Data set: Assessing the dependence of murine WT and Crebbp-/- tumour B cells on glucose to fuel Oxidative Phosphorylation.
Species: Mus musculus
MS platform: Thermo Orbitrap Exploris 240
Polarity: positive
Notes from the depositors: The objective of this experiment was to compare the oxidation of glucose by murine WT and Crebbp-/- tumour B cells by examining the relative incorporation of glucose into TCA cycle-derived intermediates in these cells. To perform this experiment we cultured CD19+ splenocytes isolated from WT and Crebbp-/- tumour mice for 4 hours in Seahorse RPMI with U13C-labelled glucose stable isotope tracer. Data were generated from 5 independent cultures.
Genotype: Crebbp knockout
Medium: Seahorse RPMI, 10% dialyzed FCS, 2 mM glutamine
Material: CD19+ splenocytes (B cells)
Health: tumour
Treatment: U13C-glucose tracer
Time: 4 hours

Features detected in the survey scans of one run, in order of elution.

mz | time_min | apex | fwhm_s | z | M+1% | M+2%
336.577 | 8.38 | 1.1e5 | 8 | - | - | -
390.103 | 8.38 | 1.0e5 | 6 | - | - | -
473.139 | 8.40 | 1.0e6 | 12 | 1 | 18 | -
222.029 | 8.40 | 3.3e5 | 11 | - | - | -
184.038 | 8.40 | 2.7e5 | 6 | - | - | -
308.591 | 8.40 | 1.3e5 | 12 | - | - | -
98.984 | 8.40 | 1.3e5 | 5 | - | - | -
398.161 | 8.40 | 1.2e5 | 10 | - | - | -
372.090 | 8.40 | 9.7e4 | 7 | - | - | -
366.025 | 8.40 | 9.2e4 | 11 | - | - | -
505.084 | 8.40 | 9.1e4 | 6 | - | - | -
288.144 | 8.40 | 8.2e4 | 112 | - | - | -
438.379 | 8.40 | 8.1e4 | 18 | - | - | -
180.102 | 8.40 | 7.6e4 | 26 | - | - | -
279.159 | 8.40 | 7.4e4 | 118 | - | - | -
216.095 | 8.40 | 7.3e4 | 9 | - | - | -
579.278 | 8.40 | 7.1e4 | 21 | - | - | -
175.133 | 8.40 | 6.7e4 | 6 | - | - | -
257.153 | 8.40 | 6.4e4 | 7 | - | - | -
184.080 | 8.41 | 8.9e5 | 9 | - | - | -
184.081 | 8.41 | 6.7e5 | 6 | - | - | -
263.050 | 8.41 | 3.9e5 | 12 | - | - | -
284.033 | 8.41 | 3.5e5 | 17 | - | - | -
397.166 | 8.41 | 3.5e5 | 9 | - | - | -
355.058 | 8.41 | 2.0e5 | 7 | - | - | -
323.175 | 8.41 | 1.4e5 | 15 | - | - | -
300.602 | 8.41 | 1.0e5 | 8 | - | - | -
226.107 | 8.41 | 8.2e4 | 10 | - | - | -
133.061 | 8.41 | 7.3e4 | 12 | - | - | -
125.071 | 8.41 | 6.5e4 | 7 | - | - | -
214.094 | 8.41 | 6.0e4 | 6 | - | - | -
339.093 | 8.43 | 2.8e5 | 8 | 1 | 24 | -
361.075 | 8.43 | 2.3e5 | 10 | - | - | -
339.080 | 8.43 | 1.8e5 | 8 | - | - | -
184.041 | 8.43 | 1.6e5 | 4 | - | - | -
488.095 | 8.43 | 1.3e5 | 7 | - | - | -
270.148 | 8.43 | 1.1e5 | 11 | - | - | -
587.249 | 8.43 | 1.1e5 | 37 | - | - | -
89.071 | 8.43 | 9.5e4 | 18 | - | - | -
551.116 | 8.43 | 7.7e4 | 8 | - | - | -
